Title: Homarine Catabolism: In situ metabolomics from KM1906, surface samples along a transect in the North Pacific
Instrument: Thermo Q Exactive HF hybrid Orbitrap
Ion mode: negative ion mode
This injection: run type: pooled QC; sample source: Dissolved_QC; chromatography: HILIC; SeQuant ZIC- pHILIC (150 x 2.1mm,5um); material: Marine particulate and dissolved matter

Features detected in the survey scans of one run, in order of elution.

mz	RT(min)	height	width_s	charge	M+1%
116.034	9.13	1.2e5	9	-	-
127.076	9.13	1.0e5	19	-	-
221.155	9.13	6.5e4	11	-	-
250.037	9.13	5.1e4	11	-	-
294.904	9.15	9.5e4	24	-	-
139.982	9.15	9.5e4	13	-	-
184.968	9.15	7.6e4	26	-	-
120.959	9.15	6.8e4	15	-	-
138.989	9.15	6.0e4	14	-	-
136.936	9.15	5.3e4	6	-	-
300.905	9.16	2.2e5	42	-	-
61.115	9.16	1.8e5	14	-	-
227.294	9.16	9.4e4	41	-	-
196.936	9.16	7.7e4	39	-	-
143.034	9.18	8.7e4	25	-	-
204.913	9.19	9.8e4	42	-	-
473.283	9.19	5.3e4	7	-	-
61.017	9.21	3.3e5	11	-	-
370.869	9.21	9.9e4	39	-	-
157.989	9.21	6.7e4	26	-	-
93.017	9.21	5.5e4	12	-	-
228.916	9.22	5.7e4	21	-	-
112.998	9.22	4.9e4	9	-	-
63.961	9.22	4.4e4	22	-	-
212.132	9.25	1.0e5	43	-	-
235.922	9.25	5.3e4	7	-	-
117.018	9.27	7.0e4	36	-	-
61.036	9.29	7.2e4	66	-	-
87.019	9.29	3.7e4	7	-	-
252.899	9.30	1.1e5	26	-	-
211.913	9.33	2.2e5	5	-	-
179.035	9.33	1.1e5	21	-	-
212.241	9.33	1.0e5	13	-	-
289.909	9.33	8.0e4	29	-	-
135.044	9.33	6.8e4	11	-	-
316.880	9.33	4.6e4	21	-	-
145.051	9.35	2.5e5	5	-	-
120.056	9.35	2.0e5	5	-	-
105.045	9.35	2.0e5	7	-	-
148.051	9.35	1.9e5	8	-	-
